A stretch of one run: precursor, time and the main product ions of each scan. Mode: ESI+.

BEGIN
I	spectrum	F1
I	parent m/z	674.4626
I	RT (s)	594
# peak_mz	relative abundance
163.113	369
184.073	999
185.929	172
219.175	243
267.120	306
323.179	625
379.252	180
393.470	189
419.757	206
471.237	311
490.265	277
520.503	201
532.460	189
545.306	235
546.328	227
573.294	201
601.383	248
637.432	180
638.447	227
671.449	336
671.940	206
674.453	180
END

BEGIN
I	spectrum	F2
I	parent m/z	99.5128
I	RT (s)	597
# peak_mz	relative abundance
87.026	169
87.976	197
88.004	681
91.011	181
97.010	999
97.999	97
END

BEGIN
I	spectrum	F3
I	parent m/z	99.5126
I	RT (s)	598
# peak_mz	relative abundance
79.000	91
88.004	669
88.072	73
89.000	81
93.002	71
97.010	999
98.004	197
END

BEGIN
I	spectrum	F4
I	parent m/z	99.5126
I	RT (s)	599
# peak_mz	relative abundance
78.997	111
88.005	322
89.003	117
93.005	111
97.010	999
97.999	111
END

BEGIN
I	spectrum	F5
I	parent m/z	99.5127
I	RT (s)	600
# peak_mz	relative abundance
83.930	114
88.005	417
89.004	152
97.010	999
END

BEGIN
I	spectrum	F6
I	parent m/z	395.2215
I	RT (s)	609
# peak_mz	relative abundance
115.964	202
145.016	333
149.095	202
158.996	454
160.971	262
174.990	338
184.073	827
185.009	444
209.079	247
223.103	252
227.054	242
232.022	212
263.267	293
331.185	262
332.197	262
333.182	282
349.186	959
350.193	252
367.200	999
368.196	353
372.203	353
374.203	424
END

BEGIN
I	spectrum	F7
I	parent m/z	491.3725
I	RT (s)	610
# peak_mz	relative abundance
93.071	30
104.106	33
117.071	40
149.132	31
167.101	30
184.076	53
187.106	31
193.031	30
206.126	38
209.068	34
209.124	46
210.196	43
285.213	37
287.195	37
341.289	31
365.081	36
431.404	38
438.348	46
445.358	32
489.353	94
489.468	33
491.371	999
END

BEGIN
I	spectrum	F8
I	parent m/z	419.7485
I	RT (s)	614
# peak_mz	relative abundance
86.099	518
112.974	305
123.079	268
163.014	445
182.994	378
184.072	999
193.055	384
203.020	292
203.182	256
205.156	280
208.031	280
239.234	566
245.201	262
253.037	463
280.139	280
324.657	256
359.174	360
361.158	396
365.156	299
372.216	280
405.361	323
417.347	262
END

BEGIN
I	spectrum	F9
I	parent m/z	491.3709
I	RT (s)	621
# peak_mz	relative abundance
84.082	24
124.999	23
155.111	25
155.956	22
177.126	22
184.073	36
190.165	30
193.157	26
209.115	32
211.130	30
216.178	23
279.229	28
285.188	25
321.238	46
400.729	30
433.382	22
475.371	48
488.342	24
489.351	173
489.391	37
489.484	23
491.372	999
END

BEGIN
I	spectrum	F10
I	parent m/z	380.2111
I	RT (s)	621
# peak_mz	relative abundance
153.003	113
153.024	158
167.012	108
169.030	148
176.986	97
181.054	160
184.074	356
185.011	362
198.998	198
199.024	92
201.024	108
203.023	131
205.023	144
221.083	126
337.167	110
339.184	965
340.186	139
341.179	203
357.196	999
358.202	252
359.198	335
360.195	92
END

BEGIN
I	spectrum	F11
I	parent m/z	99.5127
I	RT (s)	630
# peak_mz	relative abundance
78.998	435
83.996	343
88.004	675
89.001	378
97.009	999
98.007	431
END

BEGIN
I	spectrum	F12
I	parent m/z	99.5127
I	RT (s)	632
# peak_mz	relative abundance
78.990	170
83.993	116
88.004	553
89.010	138
96.011	161
97.009	999
97.986	129
98.010	170
END

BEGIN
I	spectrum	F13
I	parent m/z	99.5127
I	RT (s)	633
# peak_mz	relative abundance
78.998	139
83.997	125
88.005	666
88.997	104
97.009	999
98.007	454
END

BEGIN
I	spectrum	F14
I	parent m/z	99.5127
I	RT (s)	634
# peak_mz	relative abundance
78.999	282
83.996	212
88.004	526
89.003	140
97.010	999
98.001	166
END

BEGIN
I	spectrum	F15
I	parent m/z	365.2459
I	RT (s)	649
# peak_mz	relative abundance
105.067	58
122.030	51
150.029	46
179.054	51
184.073	46
201.016	34
208.058	50
215.057	65
236.235	35
240.107	58
250.114	74
261.226	55
262.254	113
272.241	57
284.233	46
334.707	65
350.343	80
363.175	44
363.251	60
365.244	999
END

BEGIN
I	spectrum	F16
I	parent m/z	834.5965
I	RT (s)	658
# peak_mz	relative abundance
86.097	31
125.000	40
184.074	999
185.077	32
236.237	155
237.238	44
254.250	66
264.271	83
492.481	114
510.491	29
816.584	33
817.596	41
830.571	24
831.568	30
832.595	49
834.603	176
END

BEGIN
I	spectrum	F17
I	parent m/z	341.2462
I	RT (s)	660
# peak_mz	relative abundance
115.968	24
119.928	29
121.078	43
122.972	33
160.001	21
160.994	31
171.120	51
184.071	186
184.995	45
215.031	31
227.032	43
236.237	52
237.222	50
238.171	43
262.878	39
267.120	31
271.099	31
297.157	51
339.132	31
339.171	55
341.246	999
END

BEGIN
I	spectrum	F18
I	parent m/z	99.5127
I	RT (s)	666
# peak_mz	relative abundance
78.997	67
88.004	362
89.003	139
93.003	67
97.010	999
98.004	121
END

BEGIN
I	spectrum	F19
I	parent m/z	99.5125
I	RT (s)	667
# peak_mz	relative abundance
79.000	254
88.004	952
89.001	131
97.013	999
98.010	152
END

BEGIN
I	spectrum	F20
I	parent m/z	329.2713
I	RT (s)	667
# peak_mz	relative abundance
83.068	62
86.094	58
96.092	64
103.057	87
122.105	58
123.083	66
124.090	78
124.999	136
139.151	72
148.095	80
155.110	78
184.074	999
207.127	60
236.241	581
237.244	214
256.279	84
264.278	97
265.272	120
286.282	64
310.184	70
311.156	80
329.273	159
END

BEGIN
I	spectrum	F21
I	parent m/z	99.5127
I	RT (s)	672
# peak_mz	relative abundance
78.999	556
83.050	131
88.004	999
89.001	145
92.951	95
97.010	619
END

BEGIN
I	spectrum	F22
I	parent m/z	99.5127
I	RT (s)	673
# peak_mz	relative abundance
87.925	81
88.005	791
97.009	999
97.069	149
98.010	253
END

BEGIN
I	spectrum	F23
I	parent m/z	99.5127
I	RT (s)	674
# peak_mz	relative abundance
78.999	431
88.006	474
89.002	217
97.010	999
97.997	107
END

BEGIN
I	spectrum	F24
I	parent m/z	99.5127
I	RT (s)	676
# peak_mz	relative abundance
74.972	110
78.997	51
88.004	903
89.001	357
96.025	58
97.010	999
END

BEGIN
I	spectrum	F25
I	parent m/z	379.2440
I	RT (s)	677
# peak_mz	relative abundance
81.069	49
86.096	73
124.998	54
153.995	46
167.141	42
184.075	999
185.076	68
192.167	42
246.224	56
251.124	165
260.237	54
275.997	50
318.175	78
329.200	47
343.742	47
363.365	70
369.247	51
370.240	365
370.742	156
371.242	111
377.743	174
379.244	647
END

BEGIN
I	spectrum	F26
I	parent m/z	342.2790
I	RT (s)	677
# peak_mz	relative abundance
86.097	141
109.036	20
121.094	24
184.074	999
185.071	43
191.182	25
203.182	21
251.130	20
256.264	59
262.254	564
263.259	116
264.268	24
266.707	25
272.253	22
313.253	25
342.279	90
END

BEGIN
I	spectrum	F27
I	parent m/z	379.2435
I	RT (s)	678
# peak_mz	relative abundance
93.073	42
97.102	62
111.084	54
139.113	44
184.074	999
185.078	82
193.191	41
206.190	46
222.970	59
251.121	166
252.122	46
260.239	62
261.248	38
279.271	51
318.175	51
368.729	62
370.239	363
370.743	213
371.236	115
371.741	89
377.743	109
379.246	470
END

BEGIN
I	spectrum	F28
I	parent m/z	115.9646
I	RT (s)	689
# peak_mz	relative abundance
75.027	65
76.933	49
92.950	102
97.957	67
102.935	42
115.965	999
END

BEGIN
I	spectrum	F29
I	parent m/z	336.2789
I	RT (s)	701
# peak_mz	relative abundance
97.103	77
135.121	57
166.996	93
171.029	71
178.099	66
184.075	999
184.110	59
184.957	55
192.984	71
193.023	57
198.191	95
217.165	97
225.056	77
250.254	494
251.251	59
256.270	71
259.096	53
260.154	60
264.263	71
308.757	88
316.196	152
317.158	57
END

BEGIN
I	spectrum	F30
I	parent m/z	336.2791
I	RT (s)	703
# peak_mz	relative abundance
98.105	217
125.003	187
139.111	149
142.124	132
147.116	140
170.991	157
184.074	999
198.187	153
221.072	170
222.015	196
235.086	140
239.055	166
239.243	200
250.252	646
251.258	268
257.070	191
260.104	149
264.278	187
293.250	153
313.190	217
334.173	200
334.213	230
END

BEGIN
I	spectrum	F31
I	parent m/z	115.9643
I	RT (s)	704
# peak_mz	relative abundance
92.948	85
115.964	999
END

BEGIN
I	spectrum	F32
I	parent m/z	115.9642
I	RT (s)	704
# peak_mz	relative abundance
92.949	155
115.965	999
END

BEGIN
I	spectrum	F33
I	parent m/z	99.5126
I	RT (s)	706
# peak_mz	relative abundance
78.999	168
80.938	54
88.005	464
89.002	410
97.009	999
98.003	161
END

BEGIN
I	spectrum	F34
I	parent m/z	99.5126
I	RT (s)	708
# peak_mz	relative abundance
78.998	264
88.004	513
89.003	297
93.003	189
97.010	999
97.033	160
98.002	310
END

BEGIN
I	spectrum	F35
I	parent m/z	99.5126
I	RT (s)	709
# peak_mz	relative abundance
80.047	219
83.998	307
88.006	999
89.002	219
93.001	278
97.010	999
98.004	325
END

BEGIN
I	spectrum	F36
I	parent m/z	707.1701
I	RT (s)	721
# peak_mz	relative abundance
86.098	40
104.109	37
124.998	31
184.075	999
185.080	54
269.000	48
281.054	32
285.009	42
299.063	52
302.055	30
356.074	30
357.070	29
371.109	49
372.105	31
373.105	51
377.239	30
447.129	33
625.304	33
703.578	138
704.578	105
705.591	70
707.171	563
END

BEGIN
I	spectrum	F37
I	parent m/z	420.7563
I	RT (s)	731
# peak_mz	relative abundance
86.096	558
127.145	185
143.002	131
149.024	238
171.009	294
174.992	168
181.023	126
184.076	999
185.030	139
189.005	143
191.004	191
201.003	129
203.023	323
205.022	143
211.028	234
213.051	155
221.089	143
229.040	321
337.166	605
339.164	257
363.190	348
420.754	234
END

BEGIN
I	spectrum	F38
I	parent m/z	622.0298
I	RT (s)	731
# peak_mz	relative abundance
104.108	50
111.114	67
133.001	64
184.084	72
201.170	54
206.971	61
225.934	72
228.975	82
245.936	99
246.135	51
247.931	52
274.934	61
309.957	67
339.250	124
377.204	57
393.965	76
413.965	69
540.016	90
607.499	75
619.488	332
620.494	206
622.031	999
END

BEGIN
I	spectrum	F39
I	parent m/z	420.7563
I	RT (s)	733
# peak_mz	relative abundance
86.096	220
124.999	380
145.994	210
149.019	339
152.997	283
156.978	189
163.015	342
184.074	999
185.011	198
189.008	179
197.011	173
203.018	182
259.148	182
329.719	173
335.159	283
337.166	559
339.166	198
350.683	207
361.166	242
363.179	173
418.333	173
420.759	521
END

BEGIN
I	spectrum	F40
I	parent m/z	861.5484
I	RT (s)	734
# peak_mz	relative abundance
83.048	74
86.097	100
146.986	159
163.115	98
184.074	999
185.084	180
219.171	84
234.928	80
266.996	120
284.000	153
329.137	98
415.175	180
471.241	287
527.289	139
563.225	133
601.518	159
637.310	154
693.367	205
750.436	113
858.203	87
858.619	113
859.607	118
END

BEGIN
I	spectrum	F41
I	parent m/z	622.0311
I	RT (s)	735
# peak_mz	relative abundance
125.010	51
225.933	76
269.940	70
290.933	74
292.926	51
306.282	47
333.947	71
334.016	55
339.160	48
339.252	82
341.165	51
393.967	100
465.133	46
470.366	44
477.991	55
487.302	44
539.999	215
618.496	55
619.388	60
619.495	338
620.496	119
622.030	999
END

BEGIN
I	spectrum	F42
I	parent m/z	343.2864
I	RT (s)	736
# peak_mz	relative abundance
77.010	32
85.102	31
86.096	115
109.099	39
123.115	68
124.999	65
134.003	35
150.138	37
166.060	32
177.008	37
183.940	42
184.074	999
185.075	195
196.143	43
215.083	34
239.184	32
239.235	70
250.260	56
264.270	709
265.270	78
321.250	34
341.368	32
END

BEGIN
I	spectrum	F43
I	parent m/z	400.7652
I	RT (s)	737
# peak_mz	relative abundance
86.097	78
143.003	47
184.075	999
185.079	92
208.957	83
250.055	71
258.003	54
288.152	49
294.157	60
371.248	103
371.754	57
372.241	118
380.255	258
380.751	201
381.217	51
381.255	56
383.270	51
387.758	51
389.259	516
389.757	163
390.260	218
390.758	51
END

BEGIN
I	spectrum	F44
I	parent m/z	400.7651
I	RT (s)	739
# peak_mz	relative abundance
86.099	58
124.999	82
184.073	999
185.075	85
259.999	54
264.271	58
293.149	105
294.159	170
300.158	70
302.144	51
371.246	376
371.747	106
372.248	122
372.753	85
380.253	375
380.748	106
381.248	110
381.749	169
389.258	597
389.756	498
390.256	277
390.754	75
END

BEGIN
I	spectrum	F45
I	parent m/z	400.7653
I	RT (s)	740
# peak_mz	relative abundance
86.096	94
124.999	97
184.006	45
184.074	999
185.074	48
200.923	47
222.040	45
262.257	51
264.269	73
293.155	61
294.163	131
371.248	294
371.746	137
372.250	78
380.253	392
380.756	255
381.254	124
381.750	136
389.258	842
389.759	371
390.257	256
390.759	123
END

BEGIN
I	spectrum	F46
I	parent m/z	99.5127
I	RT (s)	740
# peak_mz	relative abundance
78.998	225
83.997	76
88.005	999
93.002	173
97.011	517
END

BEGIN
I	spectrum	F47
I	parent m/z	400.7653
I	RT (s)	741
# peak_mz	relative abundance
86.098	60
125.002	73
184.073	974
185.075	81
193.033	58
258.007	56
262.258	50
294.161	101
302.158	69
371.250	338
371.750	150
372.244	67
380.253	312
380.751	228
381.254	212
381.752	100
389.257	999
389.759	393
390.256	337
390.759	180
391.248	92
391.753	60
END

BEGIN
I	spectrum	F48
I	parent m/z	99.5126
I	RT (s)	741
# peak_mz	relative abundance
78.998	346
88.004	610
89.005	340
95.905	173
97.009	999
97.999	167
END

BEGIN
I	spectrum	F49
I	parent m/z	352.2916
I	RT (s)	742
# peak_mz	relative abundance
86.096	37
125.000	90
184.074	999
185.077	61
256.265	45
264.269	645
265.271	138
266.279	34
343.287	107
343.792	37
END

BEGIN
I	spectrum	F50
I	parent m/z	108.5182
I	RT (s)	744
# peak_mz	relative abundance
97.012	765
106.015	999
106.075	276
108.520	850
END

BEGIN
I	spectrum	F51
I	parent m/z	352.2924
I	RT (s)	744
# peak_mz	relative abundance
86.096	43
125.001	131
184.074	999
185.077	50
236.235	46
256.265	43
264.270	664
265.273	117
343.286	118
343.787	47
END

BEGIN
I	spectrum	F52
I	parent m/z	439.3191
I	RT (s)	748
# peak_mz	relative abundance
86.098	131
123.041	63
155.033	62
165.061	82
166.064	60
173.022	331
174.984	115
184.078	126
186.060	55
191.034	115
193.030	62
197.031	57
283.011	65
327.102	55
354.099	55
364.130	73
375.206	66
412.248	74
421.409	60
437.173	57
437.207	77
439.321	999
END

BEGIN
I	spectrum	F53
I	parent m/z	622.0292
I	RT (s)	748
# peak_mz	relative abundance
99.084	44
123.116	39
167.939	45
184.072	93
197.083	42
229.927	50
247.998	36
248.919	42
248.984	38
254.929	86
264.271	41
269.940	62
321.277	137
441.712	36
472.720	40
477.993	43
539.998	113
558.018	101
618.860	35
620.448	39
620.505	51
622.029	999
END

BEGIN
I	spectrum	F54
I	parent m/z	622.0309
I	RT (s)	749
# peak_mz	relative abundance
104.104	62
137.132	39
195.214	34
196.048	40
198.898	43
210.921	37
212.913	51
219.119	34
224.926	42
230.193	52
245.942	54
247.934	51
267.130	36
331.947	42
349.022	35
393.970	105
477.984	81
539.998	120
549.377	35
551.815	35
619.494	36
622.033	999
END

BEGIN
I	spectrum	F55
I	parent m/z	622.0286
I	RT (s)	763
# peak_mz	relative abundance
85.030	50
154.088	55
171.958	47
212.913	73
228.914	43
269.936	63
277.080	43
283.105	43
324.262	63
331.950	50
343.229	52
363.182	51
435.809	44
478.004	59
537.281	43
540.016	69
541.004	61
558.012	43
618.594	45
619.439	66
620.383	60
622.026	999
END

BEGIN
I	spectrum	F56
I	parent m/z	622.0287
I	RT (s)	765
# peak_mz	relative abundance
102.066	59
104.108	74
155.147	51
185.071	51
186.962	73
202.057	51
246.918	49
290.928	66
341.274	60
373.958	81
393.972	83
414.965	55
415.967	90
423.295	54
477.973	53
540.006	96
558.023	72
570.804	49
591.486	51
618.438	57
620.503	60
622.030	999
END

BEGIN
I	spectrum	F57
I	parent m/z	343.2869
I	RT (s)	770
# peak_mz	relative abundance
83.086	94
95.089	81
98.985	96
131.072	88
184.074	999
191.176	99
193.086	78
207.881	125
236.235	190
240.127	99
254.093	99
255.884	151
256.274	86
261.898	88
264.269	874
265.275	226
295.922	81
301.192	88
322.278	127
341.119	122
341.158	78
341.268	164
END

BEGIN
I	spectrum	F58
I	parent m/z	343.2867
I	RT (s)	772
# peak_mz	relative abundance
93.071	47
96.053	58
128.008	49
167.995	47
184.075	999
185.080	93
199.016	58
220.110	66
225.025	52
241.098	44
247.239	58
257.268	63
264.158	47
264.268	330
264.801	44
265.273	51
281.118	43
313.072	47
325.256	109
329.284	44
336.140	58
341.268	86
END

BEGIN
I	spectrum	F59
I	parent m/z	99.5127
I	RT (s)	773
# peak_mz	relative abundance
78.999	242
82.066	301
83.997	99
88.005	521
97.011	999
END

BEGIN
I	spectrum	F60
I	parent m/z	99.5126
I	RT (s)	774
# peak_mz	relative abundance
78.020	58
83.073	68
85.934	62
88.004	544
97.009	999
98.006	87
END

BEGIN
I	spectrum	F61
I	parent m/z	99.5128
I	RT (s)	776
# peak_mz	relative abundance
88.003	234
89.003	130
97.010	999
98.010	166
END

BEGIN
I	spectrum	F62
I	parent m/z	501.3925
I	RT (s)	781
# peak_mz	relative abundance
111.114	20
127.080	25
137.097	17
198.963	15
221.260	16
233.079	47
251.160	16
261.226	16
265.273	16
284.810	30
296.164	14
333.838	15
361.275	23
363.276	17
403.883	14
414.420	15
421.125	17
456.836	15
498.390	15
499.176	15
499.376	119
501.394	999
END

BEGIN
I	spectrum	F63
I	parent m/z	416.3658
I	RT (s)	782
# peak_mz	relative abundance
80.950	53
86.091	31
94.078	33
116.069	28
123.081	42
150.067	174
151.076	637
152.083	96
156.996	27
175.076	28
177.094	33
184.072	47
191.106	133
205.125	37
208.914	38
235.077	31
278.081	26
313.277	40
337.187	25
414.210	35
414.381	34
416.366	999
END

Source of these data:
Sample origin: Homo sapiens
Mass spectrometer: maXis 4G
Preparation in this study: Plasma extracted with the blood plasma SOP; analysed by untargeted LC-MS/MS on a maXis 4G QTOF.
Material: blood plasma
Clinical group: healthy
Project: Nobel twin study blood plasma
Repository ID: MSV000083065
